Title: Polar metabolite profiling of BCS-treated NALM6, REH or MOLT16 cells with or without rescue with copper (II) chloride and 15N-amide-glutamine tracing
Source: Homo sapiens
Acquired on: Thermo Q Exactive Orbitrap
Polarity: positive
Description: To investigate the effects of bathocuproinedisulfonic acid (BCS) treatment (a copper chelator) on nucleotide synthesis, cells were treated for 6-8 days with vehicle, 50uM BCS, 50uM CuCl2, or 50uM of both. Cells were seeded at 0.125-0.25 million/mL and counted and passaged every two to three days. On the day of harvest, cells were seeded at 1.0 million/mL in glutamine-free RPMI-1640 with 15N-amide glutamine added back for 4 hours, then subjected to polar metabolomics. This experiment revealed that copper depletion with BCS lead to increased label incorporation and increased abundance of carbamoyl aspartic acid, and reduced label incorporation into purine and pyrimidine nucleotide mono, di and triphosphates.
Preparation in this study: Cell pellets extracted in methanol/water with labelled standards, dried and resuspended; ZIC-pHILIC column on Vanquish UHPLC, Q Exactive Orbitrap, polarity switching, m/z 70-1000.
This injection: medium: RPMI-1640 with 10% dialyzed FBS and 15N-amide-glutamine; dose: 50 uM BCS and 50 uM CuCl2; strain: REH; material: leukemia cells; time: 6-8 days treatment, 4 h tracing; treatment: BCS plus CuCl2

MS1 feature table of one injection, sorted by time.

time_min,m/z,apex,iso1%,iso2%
6.07,263.095,9.1e4,-,-
6.07,812.611,8.4e4,-,-
6.07,393.290,8.0e4,-,-
6.09,173.056,4.6e5,-,-
6.09,130.061,2.7e5,-,-
6.09,277.102,2.5e5,-,-
6.09,284.041,2.1e5,-,-
6.09,300.063,1.7e5,-,-
6.09,720.586,1.7e5,-,-
6.09,143.034,1.1e5,-,-
6.09,194.085,1.0e5,-,-
6.09,175.090,8.5e4,-,-
6.12,663.452,2.2e5,-,-
6.12,272.087,1.9e5,-,-
6.12,506.257,1.2e5,-,-
6.12,155.034,1.0e5,-,-
6.12,403.117,8.1e4,-,-
6.12,185.045,7.8e4,-,-
6.14,190.071,5.7e5,-,-
6.14,272.123,1.9e5,-,-
6.14,125.023,1.4e5,-,-
6.14,276.195,1.3e5,-,-
6.17,335.014,2.4e5,-,-
6.17,275.123,2.1e5,-,-
6.17,233.113,1.1e5,-,-
6.19,146.060,1.8e5,-,-
6.19,164.092,1.3e5,-,-
6.19,498.027,1.1e5,-,-
6.19,350.001,1.1e5,-,-
6.22,113.023,7.3e5,-,-
6.22,299.122,1.9e5,-,-
6.22,202.083,1.4e5,-,-
6.22,197.064,1.1e5,-,-
6.22,259.020,1.1e5,-,-
6.22,132.081,8.2e4,-,-
6.24,216.086,7.5e5,-,-
6.24,129.105,4.0e5,-,-
6.24,72.044,3.8e5,-,-
6.24,556.031,3.6e5,34,-
6.24,477.949,2.1e5,-,-
6.24,155.075,1.7e5,-,-
6.24,144.081,1.5e5,-,-
6.24,118.065,1.4e5,-,-
6.24,204.100,1.2e5,-,-
6.24,317.133,1.1e5,-,-
6.24,159.092,1.1e5,-,-
6.24,198.076,1.0e5,-,-
6.24,150.065,9.2e4,-,-
6.24,395.994,8.8e4,-,-
6.24,266.087,8.2e4,-,-
6.24,246.097,7.7e4,-,-
6.26,157.072,2.3e5,-,-
6.26,203.099,1.5e5,-,-
6.26,518.000,1.3e5,-,-
6.26,502.244,1.1e5,-,-
6.26,486.027,1.0e5,-,-
6.26,294.115,1.0e5,-,-
6.26,137.035,1.0e5,-,-
6.26,136.040,8.2e4,-,-
6.29,137.045,4.4e5,-,-
6.29,358.367,1.3e5,-,-
6.29,810.595,1.3e5,-,-
6.29,384.294,1.0e5,-,-
6.29,182.191,9.5e4,-,-
6.29,167.045,9.1e4,-,-
6.29,286.055,8.8e4,-,-
6.29,259.080,8.6e4,-,-
6.29,584.015,8.1e4,-,-
6.29,230.175,7.9e4,-,-
6.31,210.061,2.5e5,-,-
6.31,176.092,1.8e5,-,-
6.31,283.091,1.6e5,-,-
6.31,229.199,1.4e5,-,-
6.31,466.907,1.4e5,-,-
6.31,620.060,1.0e5,-,-
6.31,393.290,9.8e4,-,-
6.31,89.071,9.6e4,-,-
6.31,230.113,9.1e4,-,-
6.34,548.011,9.1e5,19,12
6.34,450.932,6.5e5,15,17
6.34,255.097,1.3e5,-,-
6.34,576.003,1.0e5,-,-
6.34,735.569,1.0e5,-,-
6.34,302.067,9.9e4,-,-
6.34,419.112,8.6e4,-,-
6.36,217.082,9.4e5,8,-
6.36,131.082,8.9e5,-,-
6.36,319.064,8.5e5,14,-
6.36,143.082,8.1e5,-,-
6.36,276.070,8.0e5,-,-
6.36,294.081,7.5e5,-,-
6.36,119.082,7.1e5,-,-
6.36,293.097,5.9e5,-,-
6.36,191.067,5.1e5,-,-
6.36,138.076,4.9e5,-,-
6.36,292.113,3.7e5,-,-
6.36,140.045,3.4e5,-,-
6.36,130.159,2.6e5,-,-
6.36,156.029,2.6e5,-,-
6.36,240.050,2.6e5,-,-
6.36,377.118,2.4e5,-,-
6.36,199.072,2.2e5,-,-
6.36,517.041,2.1e5,-,-
6.36,74.060,2.1e5,-,-
6.36,134.118,1.8e5,-,-
6.36,101.071,1.7e5,-,-
6.36,131.034,1.4e5,-,-
6.36,107.066,1.4e5,-,-
6.36,309.226,1.3e5,-,-
6.36,264.107,1.2e5,-,-
6.36,281.139,1.1e5,-,-
6.36,205.082,9.6e4,-,-
6.36,172.108,9.2e4,-,-
6.36,194.085,9.2e4,-,-
6.36,283.078,9.1e4,-,-
6.36,138.092,8.9e4,-,-
6.36,128.107,8.7e4,-,-
6.36,537.193,8.6e4,-,-
6.36,177.066,8.6e4,-,-
6.38,83.060,6.0e5,-,-
6.38,218.175,1.3e5,-,-
6.38,156.078,1.2e5,-,-
6.38,120.069,1.1e5,-,-
6.38,167.034,9.3e4,-,-
6.38,912.007,8.3e4,-,-
6.38,300.200,8.1e4,-,-
6.38,267.083,8.1e4,-,-
6.41,664.455,1.2e5,-,-
6.41,327.007,1.1e5,-,-
6.41,762.587,9.6e4,-,-
6.43,433.330,1.3e5,-,-
6.46,262.091,8.9e5,13,-
6.46,178.050,1.6e5,-,-
6.46,438.123,1.5e5,-,-
6.46,209.154,1.0e5,-,-
6.46,197.045,1.0e5,-,-
6.46,169.061,9.7e4,-,-
6.48,120.070,1.3e5,-,-
6.48,198.149,8.8e4,-,-
6.48,103.052,8.5e4,-,-
6.51,189.087,5.0e5,-,-
6.53,445.108,8.7e5,24,-
6.53,123.055,5.1e5,-,-
6.53,212.056,4.6e5,-,-
6.53,428.083,3.6e5,-,-
6.53,102.057,2.6e5,-,-
6.53,194.045,1.0e5,-,-
6.53,182.068,8.3e4,-,-
6.53,347.107,8.1e4,-,-
6.55,232.094,4.1e5,-,-
6.55,341.046,7.9e4,-,-
6.60,691.991,1.3e5,-,-
6.63,373.279,1.4e5,-,-
6.63,153.054,9.8e4,-,-
6.63,304.113,8.9e4,-,-
6.65,177.087,3.0e5,-,-
6.65,187.072,2.7e5,-,-
6.65,155.048,2.5e5,-,-
6.65,258.060,2.5e5,-,-
6.65,318.080,7.6e4,-,-
6.68,225.087,7.0e5,13,-
6.68,410.072,2.8e5,-,-
6.68,664.456,9.8e4,-,-
6.70,166.071,2.7e5,-,-
6.70,152.057,2.3e5,-,-
6.70,128.034,2.1e5,-,-
6.70,180.051,1.3e5,-,-
6.70,413.968,7.3e4,-,-
6.72,146.045,8.6e5,-,-
6.72,218.066,2.6e5,-,-
6.72,128.144,1.7e5,-,-
6.72,303.081,1.0e5,-,-
6.72,492.986,8.3e4,-,-
6.72,290.268,8.2e4,-,-
6.72,216.069,7.5e4,-,-
6.75,380.090,4.6e5,24,-
6.75,459.974,2.2e5,-,-
6.75,418.948,1.5e5,-,-
6.75,869.939,1.1e5,-,-
6.75,414.042,8.6e4,-,-
6.77,398.976,1.4e5,-,-
6.80,297.133,8.4e4,-,-
6.82,178.123,2.6e5,-,-
6.82,496.939,1.3e5,-,-
6.82,501.002,1.1e5,-,-
6.82,591.084,1.0e5,-,-
6.85,90.547,2.6e5,-,-
6.85,134.081,1.7e5,-,-
6.85,282.060,8.7e4,-,-
6.85,90.659,8.0e4,-,-
6.87,161.092,3.4e5,-,-
6.87,830.904,2.1e5,-,-
6.87,203.139,1.6e5,-,-
6.87,150.076,1.5e5,-,-
6.87,194.118,1.1e5,-,-
6.87,165.088,1.1e5,-,-
6.87,246.107,1.1e5,-,-
6.87,287.123,8.4e4,-,-
6.87,148.097,8.1e4,-,-
6.87,142.123,7.5e4,-,-
6.89,278.086,8.4e5,10,-
6.89,244.092,3.3e5,-,-
6.89,182.045,3.2e5,-,-
6.89,493.120,1.7e5,-,-
6.89,345.085,1.7e5,-,-
6.89,102.128,1.2e5,-,-
6.89,390.119,7.8e4,-,-
6.92,460.041,5.1e5,19,-
6.92,260.076,3.9e5,-,-
6.92,200.103,1.3e5,-,-
6.92,146.062,1.2e5,-,-
6.92,602.001,1.2e5,-,-
6.92,341.046,9.1e4,-,-
6.92,522.082,8.2e4,-,-
6.92,252.047,8.1e4,-,-
6.92,476.015,7.9e4,-,-
6.94,630.046,1.8e5,-,-
6.94,410.100,1.6e5,-,-
6.94,319.093,1.2e5,-,-
6.94,170.045,9.1e4,-,-
6.94,852.173,8.0e4,-,-
6.97,836.908,9.3e5,34,23
6.97,300.068,4.7e5,15,-
6.97,202.119,3.4e5,-,-
6.97,852.883,3.0e5,42,31
6.97,437.079,2.4e5,-,-
6.97,620.060,9.3e4,-,-
6.97,384.084,8.3e4,-,-
6.97,242.175,7.9e4,-,-
6.99,557.117,2.5e5,-,-
6.99,292.113,1.3e5,-,-
6.99,546.007,1.1e5,-,-
6.99,384.294,8.0e4,-,-
6.99,172.108,7.4e4,-,-
7.02,231.110,3.9e5,-,-
7.02,320.077,3.6e5,-,-
7.02,234.076,2.4e5,-,-
7.02,349.123,2.0e5,-,-
7.02,90.091,1.8e5,-,-
7.02,338.088,1.5e5,-,-
7.02,548.012,1.2e5,-,-
7.02,336.139,1.0e5,-,-
7.04,184.108,6.6e5,-,-
7.04,132.095,1.7e5,-,-
7.04,398.129,1.0e5,-,-
7.04,249.118,9.0e4,-,-
7.07,247.109,7.1e5,-,-
7.07,440.942,3.7e5,-,-
7.07,224.039,3.5e5,-,-
7.07,72.081,2.5e5,-,-
7.07,367.133,2.0e5,-,-
7.07,246.113,1.6e5,-,-
7.07,223.043,1.1e5,-,-
7.07,381.149,1.0e5,-,-
7.07,319.080,9.9e4,-,-
7.07,358.196,8.0e4,-,-
7.07,467.090,7.8e4,-,-
7.07,168.077,7.6e4,-,-
7.09,77.091,6.3e5,-,-
7.09,85.028,4.1e5,-,-
7.09,302.242,2.0e5,-,-
7.09,513.085,1.1e5,-,-
7.09,342.059,1.0e5,-,-
7.09,363.248,9.9e4,-,-
7.09,102.091,7.5e4,-,-
7.11,299.085,2.4e5,-,-
7.11,327.081,2.2e5,-,-
7.11,337.103,1.6e5,-,-
7.11,232.042,1.3e5,-,-
7.11,518.257,1.1e5,-,-
7.11,349.140,1.1e5,-,-
7.11,176.140,9.6e4,-,-
7.11,198.043,8.1e4,-,-
7.11,506.257,7.9e4,-,-
7.11,156.102,7.7e4,-,-
7.11,310.123,7.5e4,-,-
7.14,120.061,3.9e5,-,-
7.14,461.358,2.5e5,-,-
7.14,396.160,1.7e5,-,-
7.14,146.165,1.7e5,-,-
7.14,120.031,1.3e5,-,-
7.14,166.052,1.2e5,-,-
7.14,260.123,1.1e5,-,-
7.14,456.916,1.1e5,-,-
7.14,858.891,1.0e5,-,-
7.14,269.091,8.6e4,-,-
7.14,120.073,8.2e4,-,-
7.14,113.108,8.2e4,-,-
7.16,436.141,5.2e5,-,-
7.16,220.095,5.1e5,-,-
7.16,120.062,3.9e5,-,-
7.16,181.029,3.9e5,-,-
7.16,444.379,3.3e5,28,-
7.16,804.940,2.2e5,-,-
7.16,183.062,1.7e5,-,-
7.16,120.060,1.5e5,-,-
7.16,449.223,1.1e5,-,-
7.16,363.138,9.8e4,-,-
7.16,189.196,9.7e4,-,-
7.19,295.052,9.4e5,12,-
7.19,721.503,2.3e5,53,-
7.19,393.149,2.2e5,-,-
7.19,140.002,1.6e5,-,-
7.19,408.970,1.4e5,-,-
7.19,306.128,9.7e4,-,-
7.19,228.232,7.2e4,-,-
7.21,166.098,7.8e5,-,-
7.21,206.077,1.9e5,-,-
7.21,124.024,1.8e5,-,-
7.21,167.049,1.8e5,-,-
7.21,309.069,1.2e5,-,-
7.21,392.165,1.2e5,-,-
7.21,162.009,9.7e4,-,-
7.24,173.201,3.8e5,-,-
7.24,504.071,1.9e5,-,-
7.24,383.100,1.7e5,-,-
7.24,161.165,1.7e5,-,-
7.24,256.081,1.5e5,-,-
7.24,205.118,1.2e5,-,-
7.26,298.052,5.5e5,-,-
7.26,350.058,4.8e5,-,-
7.26,286.102,4.7e5,-,-
7.26,308.096,4.1e5,-,-
7.26,409.084,3.7e5,-,-
7.26,214.032,3.7e5,-,-
7.26,357.091,3.4e5,-,-
7.26,243.110,3.1e5,-,-
7.26,521.098,2.7e5,-,-
7.26,272.087,2.7e5,-,-
7.26,116.065,2.6e5,-,-
7.26,255.061,2.4e5,-,-
7.26,328.112,2.3e5,-,-
7.26,306.117,2.2e5,-,-
7.26,401.081,2.2e5,-,-
7.26,121.076,1.9e5,-,-
7.26,188.092,1.8e5,-,-
7.26,359.253,1.7e5,-,-
7.26,388.133,1.5e5,-,-
7.28,347.107,8.8e5,-,-
7.28,195.077,8.8e5,-,-
7.28,525.147,8.5e5,-,-
7.28,328.076,8.3e5,-,-
7.28,261.143,7.9e5,-,-
7.28,130.050,7.6e5,-,-
7.28,109.040,7.2e5,-,-
7.28,361.123,7.2e5,-,-
7.28,199.072,6.7e5,-,-
7.28,415.097,6.6e5,-,-
7.28,149.071,6.6e5,-,-
7.28,227.066,6.2e5,-,-
7.28,386.118,6.0e5,-,-
7.28,311.107,5.7e5,-,-
7.28,190.108,5.7e5,-,-
7.28,201.051,5.7e5,-,-
7.28,140.054,5.6e5,-,-
7.28,317.096,5.5e5,-,-
7.28,367.003,5.5e5,-,-
7.28,415.080,5.3e5,-,-
7.28,228.050,5.3e5,-,-
7.28,137.071,5.0e5,-,-
7.28,243.097,5.0e5,-,-
7.28,121.040,4.7e5,-,-
7.28,315.081,4.7e5,-,-
7.28,310.066,4.6e5,-,-
7.28,125.071,4.6e5,-,-
7.28,186.040,4.5e5,-,-
7.28,391.133,4.2e5,-,-
7.28,313.066,4.1e5,-,-
7.28,187.108,3.9e5,-,-
7.28,194.048,3.9e5,-,-
7.28,258.072,3.9e5,-,-
7.28,183.077,3.8e5,-,-
7.28,331.112,3.8e5,-,-
7.28,341.096,3.7e5,-,-
7.28,329.097,3.7e5,-,-
7.28,447.135,3.5e5,-,-
7.28,772.062,3.3e5,-,-
7.28,297.107,3.0e5,-,-
7.28,244.080,2.9e5,-,-
7.28,340.112,2.9e5,-,-
7.28,573.112,2.9e5,-,-
7.28,307.112,2.9e5,-,-
7.28,190.084,2.8e5,-,-
7.28,143.045,2.8e5,-,-
7.28,524.043,2.8e5,-,-
7.28,375.101,2.7e5,-,-
7.28,241.045,2.7e5,-,-
7.28,272.123,2.6e5,-,-
7.28,268.092,2.5e5,-,-
7.28,376.133,2.5e5,-,-
7.28,231.061,2.4e5,-,-
7.28,140.034,2.3e5,-,-
7.28,373.122,2.3e5,-,-
7.28,559.997,2.2e5,-,-
7.28,227.102,2.2e5,-,-
7.28,197.056,2.2e5,-,-
7.28,353.117,2.2e5,-,-
7.28,416.129,2.2e5,-,-
7.28,388.986,2.2e5,-,-
7.28,373.086,2.2e5,-,-
